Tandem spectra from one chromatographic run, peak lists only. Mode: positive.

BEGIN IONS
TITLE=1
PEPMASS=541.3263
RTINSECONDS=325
541.3318 100
395.2771 84
340.3190 71
357.1907 43
371.1972 36
211.1311 22
396.2931 16
341.3079 16
284.2710 14
451.4734 12
305.1276 12
341.7437 11
358.0415 11
288.1616 10
424.1226 10
286.1849 10
333.1610 10
251.0498 9
169.0440 9
281.0645 8
283.2834 8
237.2568 7
END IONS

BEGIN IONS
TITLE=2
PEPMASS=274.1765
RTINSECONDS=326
175.0624 100
272.2012 41
159.0696 37
188.0748 29
147.0681 15
133.0490 14
186.0588 13
172.0793 12
189.0772 12
271.1721 11
176.0686 11
146.0572 10
143.0683 10
160.0704 10
145.0498 9
158.0571 9
174.0614 9
215.8862 9
170.0648 8
209.9800 8
161.0441 7
END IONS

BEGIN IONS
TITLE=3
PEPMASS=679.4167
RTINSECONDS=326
199.1680 100
153.1265 82
181.1557 54
163.1486 42
171.1410 26
121.1030 20
293.1140 13
275.1102 12
154.1232 10
164.1441 10
237.8954 10
139.1492 10
109.1055 9
136.1178 9
231.0862 9
111.0821 9
148.0669 9
189.1505 9
351.1758 9
83.0791 9
125.0915 9
490.1355 9
END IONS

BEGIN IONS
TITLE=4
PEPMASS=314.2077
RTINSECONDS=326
314.2100 100
175.0660 48
176.0667 22
188.0694 19
296.3265 15
174.0555 13
186.0512 13
147.0654 13
189.0804 13
146.0624 10
293.1604 9
281.1286 7
222.1307 7
244.1096 7
296.1913 6
97.0166 6
202.0864 6
297.3333 6
172.0741 6
193.0363 6
212.0919 6
221.0774 6
END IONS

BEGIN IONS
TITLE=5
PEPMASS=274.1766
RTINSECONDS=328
274.1803 100
272.1942 23
175.0646 22
188.0702 21
186.0551 16
159.0667 13
172.0741 12
202.0816 9
147.0681 9
200.1230 9
188.1350 8
176.0681 7
190.0809 7
149.0536 7
158.0731 7
204.1011 6
249.0340 6
189.0766 5
END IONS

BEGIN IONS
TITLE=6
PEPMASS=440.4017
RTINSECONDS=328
340.3253 100
283.2630 59
341.3194 26
102.0913 24
300.2921 20
83.0849 16
326.1824 15
85.0603 15
226.0045 13
169.9651 12
281.1500 12
260.0367 11
301.0931 11
319.0954 10
323.0243 10
207.1173 9
219.0162 8
241.1212 8
284.2740 7
END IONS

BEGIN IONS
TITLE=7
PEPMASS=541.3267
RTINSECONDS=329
395.2763 100
371.2043 42
357.1863 40
225.1474 36
340.3252 32
211.1337 27
396.2818 23
187.0572 15
283.2637 11
263.0452 10
429.2514 9
447.2579 9
409.1738 8
71.0469 8
319.1352 7
343.1568 7
169.0436 7
301.1429 7
123.1175 6
331.1660 6
358.1805 6
102.0914 6
END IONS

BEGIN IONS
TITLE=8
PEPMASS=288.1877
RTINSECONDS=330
175.0633 100
286.1829 82
186.0536 36
188.0715 25
146.0582 21
176.0665 19
189.0739 16
147.0598 13
197.0958 11
204.1012 9
104.0456 7
179.1096 7
217.1055 7
144.0423 6
187.0573 6
201.0800 6
185.0788 5
198.0904 5
202.2568 5
130.0663 5
159.0711 4
184.0810 4
END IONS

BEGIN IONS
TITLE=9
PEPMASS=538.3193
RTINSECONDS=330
395.2733 100
340.3236 94
225.1476 64
357.1905 58
263.0439 42
371.2071 40
211.1266 27
167.1433 26
185.1594 25
341.3301 25
305.1292 24
185.0115 23
85.0267 19
201.0077 18
358.1899 17
283.2727 16
259.1181 15
221.0301 14
223.0988 14
203.1047 14
363.1738 14
366.3389 13
END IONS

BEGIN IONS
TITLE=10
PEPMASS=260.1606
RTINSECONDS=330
260.1630 100
175.0623 43
147.0681 14
188.0673 11
146.0622 10
258.1523 8
159.0685 8
144.0383 6
158.0571 5
186.0513 3
176.0711 3
161.0927 3
END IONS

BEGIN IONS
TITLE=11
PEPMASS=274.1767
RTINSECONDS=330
175.0636 100
272.1984 73
147.0681 30
146.0572 26
159.0654 18
230.0838 16
158.0571 14
176.0679 14
188.0702 13
160.0749 12
189.0747 11
162.0650 9
261.1583 9
173.0789 8
190.8727 8
198.0904 8
END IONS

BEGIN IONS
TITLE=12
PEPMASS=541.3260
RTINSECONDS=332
541.3314 100
395.2774 81
340.3219 53
371.2009 42
357.1856 31
283.2653 23
225.1465 21
396.2708 21
341.3237 17
187.0612 12
358.1886 9
245.0403 9
250.9489 9
297.2784 9
306.1021 8
397.2849 8
211.1207 8
250.2123 8
372.2237 8
383.1064 8
312.3002 7
173.0454 7
END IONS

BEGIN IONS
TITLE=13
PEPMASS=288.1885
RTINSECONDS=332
175.0634 100
186.0557 78
286.1805 70
188.0707 30
147.0683 24
189.0719 19
159.0667 16
202.0834 10
187.0612 10
176.0749 8
272.1598 8
184.0742 8
146.0686 8
200.1009 7
162.0487 6
172.0710 6
174.0530 6
199.0691 6
160.0830 5
197.0869 5
198.0904 5
133.0491 5
END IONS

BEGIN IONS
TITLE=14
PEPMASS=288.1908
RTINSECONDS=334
175.0618 100
286.1790 54
188.0714 50
186.0577 39
176.0651 24
174.0529 13
146.0566 13
147.0699 11
172.0715 11
187.0611 8
131.0640 6
159.0628 6
202.0774 6
158.0620 6
139.1237 6
184.0798 6
98.0552 5
130.0634 5
256.1759 5
132.0436 5
198.0902 5
200.1049 4
END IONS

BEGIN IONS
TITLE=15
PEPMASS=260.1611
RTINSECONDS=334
260.1640 100
175.0632 66
186.0598 16
258.1442 12
147.0661 11
146.0663 7
188.0734 7
253.9465 7
159.0683 6
131.0348 6
122.0589 6
148.0669 5
130.0589 5
189.0828 5
214.1196 5
245.1164 5
199.0963 4
228.1463 4
161.1007 4
135.1008 4
162.0649 4
END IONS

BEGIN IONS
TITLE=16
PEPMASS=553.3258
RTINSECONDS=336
553.3322 100
357.1891 60
407.2777 54
211.1296 34
550.6169 31
263.1187 10
408.2820 10
212.1280 8
116.9859 7
169.0412 7
354.3339 7
409.2932 6
185.0117 6
245.0278 6
446.2465 5
551.6215 5
295.1205 5
98.9725 4
331.1392 4
358.1949 4
183.9961 4
385.2275 4
END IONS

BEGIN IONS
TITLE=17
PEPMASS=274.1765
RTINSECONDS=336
274.1792 100
175.0657 29
147.0678 27
272.1995 25
188.0682 16
144.0839 9
172.0738 8
186.0557 8
159.0715 7
162.0484 7
160.0746 6
146.0541 6
215.0905 6
148.0434 6
104.0519 5
173.0954 5
234.0275 5
176.0599 5
END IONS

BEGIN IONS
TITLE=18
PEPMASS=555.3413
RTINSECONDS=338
555.3494 100
357.1903 55
553.3276 53
409.2921 45
211.1279 41
239.1610 24
407.2758 18
385.2257 17
237.1411 15
386.2181 15
285.2037 14
410.2820 12
203.0183 12
227.1744 12
158.9876 11
296.1357 11
395.1759 11
371.2031 11
325.1692 10
169.0435 10
411.2309 10
102.0910 9
END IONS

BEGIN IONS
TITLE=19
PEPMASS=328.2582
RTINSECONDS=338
328.2617 100
159.0701 19
172.0771 10
185.0749 8
188.0784 8
227.0917 8
271.1210 8
291.1382 7
163.1455 7
273.1356 7
326.2571 7
248.0786 5
219.0155 5
192.1158 5
263.1086 5
173.0197 4
173.0784 4
231.1177 4
309.1196 4
245.0983 4
307.1280 4
222.1111 4
END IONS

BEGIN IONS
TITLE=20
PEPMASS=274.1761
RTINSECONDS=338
274.1769 100
272.2027 40
175.0626 36
172.0760 16
188.0735 13
146.0586 11
202.0788 7
147.0677 7
189.0849 7
197.1310 6
201.1156 6
230.1334 6
262.9529 6
145.1031 6
159.0406 6
174.0525 6
176.0681 6
260.1284 6
190.0979 5
143.0832 5
224.9510 5
216.1010 4
END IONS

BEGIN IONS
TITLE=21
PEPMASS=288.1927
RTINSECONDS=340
288.1962 100
175.0631 50
147.0688 19
286.1810 15
188.0662 14
186.0528 9
176.0709 9
146.0554 8
159.0672 7
200.1135 5
202.0913 4
172.0701 4
281.9942 3
198.0898 3
93.0522 3
246.9656 3
184.0737 2
189.0752 2
238.0915 2
274.1712 2
174.0526 2
230.1818 2
END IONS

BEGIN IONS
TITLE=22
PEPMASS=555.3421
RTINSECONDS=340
555.3455 100
409.2903 20
211.1320 20
187.0519 19
239.1590 14
371.2039 14
385.2201 14
357.1924 13
383.2213 10
553.3428 10
425.2118 9
286.1734 8
191.0219 8
264.0394 8
253.1239 7
410.2907 6
200.1045 6
212.1835 6
408.2578 6
358.1885 6
169.0435 6
226.1285 6
END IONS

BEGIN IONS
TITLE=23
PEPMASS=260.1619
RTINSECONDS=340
175.0592 100
176.0626 36
147.0696 35
245.1025 35
188.0667 28
227.0880 24
203.1274 21
146.0561 20
173.0281 17
84.9543 16
202.0931 14
245.1804 14
177.0761 13
258.1994 13
204.0551 12
221.0674 11
244.1672 10
189.0569 9
END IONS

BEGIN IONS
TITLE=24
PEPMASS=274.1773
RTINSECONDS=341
274.1807 100
272.1963 41
175.0599 16
186.0942 16
188.0709 9
130.0659 7
147.0633 7
154.0753 5
172.0739 5
185.0783 5
173.0784 5
98.9470 5
189.0799 4
118.0637 4
184.0737 4
END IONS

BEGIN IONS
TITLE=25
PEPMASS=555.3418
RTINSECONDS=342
555.3480 100
409.2913 74
211.1311 57
357.1881 45
371.2022 36
410.2938 25
225.1481 19
358.1977 12
239.1614 12
273.1276 11
385.2086 9
185.0091 8
200.1046 8
177.0084 8
372.2022 8
203.0186 8
305.1321 7
147.0756 7
245.0263 7
212.1280 7
360.1910 7
395.1764 7
END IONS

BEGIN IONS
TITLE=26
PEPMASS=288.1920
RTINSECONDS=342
288.1950 100
175.0614 33
186.0512 20
286.1823 16
188.0701 10
187.0554 6
174.0511 6
176.0674 5
202.0842 5
147.0690 5
159.0686 4
146.0598 4
189.0770 3
160.0666 2
230.1086 2
173.0870 2
190.0854 2
245.1061 2
158.0568 2
200.0795 2
201.0706 2
184.0739 1
END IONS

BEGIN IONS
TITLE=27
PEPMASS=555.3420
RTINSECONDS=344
555.3495 100
211.1236 28
409.2918 26
371.2054 20
187.0605 13
357.1871 12
297.2780 12
239.1625 10
212.1351 9
385.2205 8
386.9205 8
439.2322 7
98.9725 7
235.1210 7
274.2243 7
396.2543 7
501.1895 7
535.3437 6
85.0190 6
177.0000 6
410.2912 6
273.1382 6
END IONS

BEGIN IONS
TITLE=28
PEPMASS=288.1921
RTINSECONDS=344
175.0618 100
286.1794 70
186.0563 68
146.0587 44
159.0682 27
188.0744 26
147.0685 19
176.0705 17
160.0666 15
201.0788 11
174.0528 11
131.0700 9
172.0723 8
158.0569 8
274.1821 8
184.0740 8
199.0961 8
215.0812 7
156.0678 7
92.0467 6
189.0767 6
273.1909 6
END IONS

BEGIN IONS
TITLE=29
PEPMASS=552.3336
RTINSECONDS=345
550.6302 100
357.1888 86
409.2913 56
199.1591 49
298.3459 47
187.0609 41
211.1291 38
385.2145 33
239.1698 28
283.1196 26
181.1368 24
387.1588 24
299.3382 24
129.0938 22
251.1304 21
302.0004 21
167.1348 20
229.1292 20
281.0428 20
536.3175 19
419.2007 18
198.0901 17
END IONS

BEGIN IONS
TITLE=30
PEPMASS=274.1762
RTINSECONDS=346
274.1802 100
272.2032 41
175.0635 37
188.0665 32
159.0697 16
147.0605 10
258.1491 9
215.1192 8
186.0553 8
160.0751 8
133.0492 7
172.0733 7
173.0791 6
189.0806 5
END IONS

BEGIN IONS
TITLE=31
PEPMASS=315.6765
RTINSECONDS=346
175.0626 100
147.0625 70
174.0563 52
296.3241 35
145.0653 27
198.0726 26
264.0508 24
187.0614 23
221.2199 23
243.0455 20
193.1960 19
196.0772 19
298.1476 19
121.1032 18
124.9919 18
186.0602 18
146.0651 17
176.0858 15
244.2593 15
188.0764 11
END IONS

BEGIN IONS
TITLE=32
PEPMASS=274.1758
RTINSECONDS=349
175.0601 100
159.0671 79
272.1998 72
187.0615 53
186.0896 40
188.0896 29
192.0726 27
129.0580 24
163.0649 23
172.0784 20
146.0652 18
147.0684 18
202.0849 17
214.1295 16
258.1493 15
END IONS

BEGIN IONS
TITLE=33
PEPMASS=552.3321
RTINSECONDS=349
409.2968 100
550.6271 86
357.1932 85
385.2129 52
211.1324 49
298.3458 42
181.1571 27
177.0070 24
85.0265 23
239.1599 20
340.3204 20
158.9938 17
221.0210 16
300.2869 16
443.2647 16
273.1469 14
305.1175 14
95.0803 13
201.0200 13
245.1009 13
317.1290 13
97.0984 12
END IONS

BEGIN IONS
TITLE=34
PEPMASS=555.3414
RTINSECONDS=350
409.2904 100
357.1903 89
211.1342 44
410.2990 32
385.2243 21
187.0549 16
185.0122 15
358.1909 14
239.1561 13
283.2702 13
221.1059 10
460.7712 10
270.1760 9
169.0483 9
102.0849 9
222.1022 9
411.2848 9
98.9726 8
143.0455 8
228.1368 8
244.1396 8
284.2688 8
END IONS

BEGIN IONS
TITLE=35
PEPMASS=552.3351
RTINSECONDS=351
550.6254 100
409.2886 91
211.1302 63
357.1938 29
298.3401 24
283.2662 21
295.1612 16
316.7088 16
163.1460 15
305.1255 15
186.1556 14
249.1145 14
443.2571 14
289.1255 13
340.3074 13
342.1092 13
177.0003 12
187.0577 12
193.1249 11
274.1298 11
281.1821 11
383.2561 11
END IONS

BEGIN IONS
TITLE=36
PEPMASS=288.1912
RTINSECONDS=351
175.0628 100
286.1810 43
186.0556 30
147.0671 24
188.0728 18
146.0589 17
159.0685 15
176.0664 15
200.1010 13
162.0487 8
202.0828 8
187.0525 6
216.0923 5
280.8722 5
270.1865 5
204.1012 5
174.0536 4
282.2948 4
146.1343 4
158.0602 4
189.0813 4
227.0886 4
END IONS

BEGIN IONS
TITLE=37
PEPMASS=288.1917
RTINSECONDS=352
175.0634 100
186.0551 51
286.1844 26
146.0587 16
188.0705 14
159.0685 13
147.0619 10
174.0594 10
160.0711 7
187.0576 7
176.0687 6
202.0846 6
190.0810 5
198.0904 5
172.0741 5
93.0525 4
271.1933 4
120.0393 4
223.7583 3
83.0617 3
158.0572 3
163.0565 3
END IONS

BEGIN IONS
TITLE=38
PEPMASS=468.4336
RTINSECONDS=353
368.3508 100
311.2955 85
328.3256 24
369.3617 16
312.2969 12
346.8058 10
425.3708 8
95.0801 7
102.0914 7
290.9819 7
298.1474 7
85.0662 7
159.0605 7
83.0849 6
313.3102 6
413.3881 6
329.3214 5
128.1037 5
309.1879 5
394.3540 5
84.0814 5
370.3638 5
END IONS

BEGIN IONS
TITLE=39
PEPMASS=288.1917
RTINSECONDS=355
175.0622 100
286.1824 78
188.0692 49
186.0556 43
146.0585 18
172.0764 14
147.0676 10
202.0845 8
176.0683 7
191.0312 7
189.0749 6
200.0682 6
226.1483 6
173.0873 5
174.0530 5
177.0596 5
162.0568 4
243.1545 4
134.0583 4
159.0658 4
168.0758 4
183.0638 4
END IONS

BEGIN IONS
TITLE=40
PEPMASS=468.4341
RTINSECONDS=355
368.3505 100
311.2932 93
328.3225 37
312.2967 20
369.3688 18
102.0913 16
313.3148 12
137.1311 9
123.1105 8
267.2607 8
370.3466 7
214.1198 7
359.1516 7
373.8803 6
81.0696 5
329.3212 5
451.4328 5
265.1392 5
242.0723 5
346.1887 5
412.3940 5
311.1933 4
END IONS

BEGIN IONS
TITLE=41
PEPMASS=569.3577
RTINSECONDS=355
368.3499 100
311.2933 36
369.3452 22
236.1585 21
423.3179 16
424.3229 14
422.9552 11
284.1936 10
329.2056 10
422.2476 9
166.9950 9
329.3328 9
439.1927 9
95.0863 8
312.3039 8
371.1977 8
191.0488 8
405.2892 8
170.9722 7
239.1654 7
314.2029 7
421.2920 7
END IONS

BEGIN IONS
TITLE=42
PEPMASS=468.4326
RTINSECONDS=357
311.2950 100
368.3523 89
102.0924 25
328.3165 21
468.4346 13
85.0602 11
301.9450 10
422.0898 7
109.0987 7
366.3018 7
97.0981 7
134.9970 6
329.3321 6
332.0099 6
369.3470 6
95.0800 6
286.1846 6
312.3111 6
85.1013 6
269.2648 6
146.1186 5
370.3553 5
END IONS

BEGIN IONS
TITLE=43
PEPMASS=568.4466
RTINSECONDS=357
368.3497 100
311.2910 34
369.3530 23
568.4431 16
372.1981 12
394.3787 12
253.2155 11
215.1300 10
81.0637 10
313.3708 9
551.3303 9
463.3601 9
174.1285 9
313.2806 9
424.3190 9
465.3243 8
312.2947 8
328.3140 8
84.0796 8
385.2512 8
453.2624 8
524.2668 8
END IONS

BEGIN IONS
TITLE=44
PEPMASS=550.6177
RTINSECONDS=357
550.6240 100
298.3439 21
167.1494 15
185.1541 12
83.0763 10
211.1544 10
135.1155 9
136.1176 9
388.2256 9
299.3743 9
329.1935 9
246.1852 8
407.2672 8
314.2177 8
163.1474 8
319.9381 7
545.9554 7
312.1872 7
164.1487 7
548.5201 7
181.1626 6
199.1681 6
END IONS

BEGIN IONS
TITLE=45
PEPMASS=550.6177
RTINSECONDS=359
298.3438 100
181.1529 83
129.0865 63
296.2020 61
404.4807 59
299.1934 51
194.0914 47
295.1060 47
434.9811 46
297.3220 44
199.1681 42
163.1434 41
265.1907 41
441.2785 41
451.8115 41
115.0739 37
167.1431 36
479.2455 34
195.1763 32
261.1167 32
342.2031 32
535.1963 32
END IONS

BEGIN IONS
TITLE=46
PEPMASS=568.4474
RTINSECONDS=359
368.3546 100
311.3022 20
102.0848 19
369.3513 18
568.4545 16
328.3203 15
239.1607 13
239.0731 11
148.0590 11
354.3359 10
416.2955 10
421.1998 10
128.1107 10
188.0736 9
395.2399 9
372.1968 9
123.1174 9
226.1479 8
284.1992 8
225.1487 8
423.2908 8
554.3727 8
END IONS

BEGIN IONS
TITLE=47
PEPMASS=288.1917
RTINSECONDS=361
288.1952 100
175.0611 39
286.1801 21
186.0574 18
188.0698 15
146.0606 10
147.0618 7
187.0543 4
172.0740 4
159.0624 4
176.0618 3
174.0488 2
181.1113 2
233.9791 2
201.0799 2
200.0564 2
104.0456 2
133.0523 2
258.1897 2
173.0788 2
184.0742 2
107.9964 2
END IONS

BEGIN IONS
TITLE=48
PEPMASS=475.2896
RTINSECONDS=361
363.1724 100
307.1109 86
251.0461 56
308.1250 13
364.1737 12
271.0881 9
231.1407 8
161.0036 8
252.0563 8
285.1614 8
366.1070 8
223.0531 7
269.0141 7
423.1516 7
158.0571 7
176.0770 7
220.9921 7
419.2402 6
402.4069 6
END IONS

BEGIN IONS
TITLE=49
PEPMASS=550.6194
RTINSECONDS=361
181.1597 100
163.1459 89
149.1314 85
167.1443 67
185.1622 52
298.3478 52
199.1694 51
195.1675 46
83.0907 43
97.0605 42
423.1516 42
183.1704 38
361.9478 38
373.0918 38
168.1501 35
171.0638 33
244.1693 32
252.1620 32
300.3525 32
293.1822 30
545.7325 28
150.1372 27
END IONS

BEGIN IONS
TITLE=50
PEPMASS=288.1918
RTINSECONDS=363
175.0642 100
186.0560 45
286.1780 37
188.0682 28
147.0663 16
146.0611 12
158.0569 10
200.0730 10
189.0779 10
176.0722 9
162.0486 8
159.0643 7
172.0739 7
132.0731 6
144.0763 6
116.0379 5
193.0892 4
228.1751 4
142.0636 4
202.0753 4
213.0482 4
187.0591 4
END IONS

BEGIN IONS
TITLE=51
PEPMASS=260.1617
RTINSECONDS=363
260.1629 100
175.0623 40
147.0701 7
215.0065 6
188.0736 5
146.0538 5
186.0788 5
204.1100 5
161.0440 4
176.0600 4
159.0763 4
201.1160 4
258.1730 4
END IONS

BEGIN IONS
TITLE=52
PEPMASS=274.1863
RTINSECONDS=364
272.2002 100
274.1866 75
175.0628 65
172.0731 30
258.1793 16
176.1023 11
186.0555 11
188.0962 8
261.0138 8
159.0620 6
187.0610 6
247.1463 6
256.1656 6
END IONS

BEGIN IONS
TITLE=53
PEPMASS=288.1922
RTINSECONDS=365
288.1963 100
175.0615 27
286.1837 19
186.0503 12
188.0743 7
160.0667 5
187.0563 5
189.0754 5
159.0602 5
176.0685 4
183.0687 3
147.0718 3
198.0826 3
184.0779 3
214.0822 3
163.0563 3
185.0927 3
256.1248 2
121.0538 2
162.0485 2
200.0595 2
172.0822 2
END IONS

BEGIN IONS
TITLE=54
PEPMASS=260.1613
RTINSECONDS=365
175.0620 100
147.0602 32
192.0720 18
188.0736 16
189.0627 15
202.0843 13
174.0528 10
186.0528 10
232.0960 9
148.0668 9
172.0655 9
157.9528 8
END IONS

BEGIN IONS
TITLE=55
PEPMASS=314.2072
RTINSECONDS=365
314.2110 100
175.0630 40
188.0636 29
146.0642 20
200.1048 20
186.0553 19
217.0582 13
202.0895 13
159.0493 12
207.0804 12
241.1012 11
312.3675 11
189.0842 9
172.0822 9
297.3660 8
213.0854 8
132.9975 8
156.0440 8
176.0769 8
220.9351 8
296.3476 5
END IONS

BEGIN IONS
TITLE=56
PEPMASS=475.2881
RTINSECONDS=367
307.1109 100
251.0442 86
363.1689 64
364.1789 21
308.1095 18
147.1181 9
282.1770 8
366.1682 7
381.1751 7
423.1519 7
252.0365 7
351.1281 7
175.0377 6
307.0266 6
378.1446 6
270.0608 6
87.0411 5
332.2427 5
END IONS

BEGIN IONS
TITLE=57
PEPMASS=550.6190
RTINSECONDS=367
298.3502 100
299.3533 92
548.2821 75
282.2734 65
357.1737 65
225.0951 55
376.1269 53
434.4236 51
296.3341 49
310.1750 49
149.1315 47
210.0909 47
211.0992 43
314.2182 43
485.0266 39
END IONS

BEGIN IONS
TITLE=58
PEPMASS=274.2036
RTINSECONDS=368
272.1995 100
259.1920 68
258.1842 61
175.0634 50
202.0846 37
148.0670 35
188.0710 32
172.0801 28
159.0612 27
260.1962 26
232.9371 25
191.0136 23
244.1643 23
246.1056 20
173.0735 20
189.0774 19
176.0602 18
133.0565 16
247.2168 15
161.0846 15
243.1483 14
231.1506 13
END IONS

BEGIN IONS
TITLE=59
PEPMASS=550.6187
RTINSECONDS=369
298.3440 100
300.3638 19
335.9010 19
248.9940 17
202.1753 14
330.2127 14
331.1980 13
282.1772 11
381.9223 11
308.0682 10
525.2315 10
270.1750 10
532.2080 10
END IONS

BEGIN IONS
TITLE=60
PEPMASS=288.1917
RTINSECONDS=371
288.1954 100
175.0622 57
286.1808 34
188.0676 17
186.0574 14
146.0571 12
147.0651 8
159.0641 7
162.0486 5
200.0673 5
202.1478 4
176.0634 4
184.0741 3
172.0772 3
189.0746 3
215.0907 3
187.0523 3
93.0585 3
132.0363 3
198.0902 3
216.1015 3
238.0526 3
END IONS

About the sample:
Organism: Pseudomonas aeruginosa
Instrument: microTOF LC
Genotype: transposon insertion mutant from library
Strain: PA14
Extract: ethyl acetate/methanol
Dataset: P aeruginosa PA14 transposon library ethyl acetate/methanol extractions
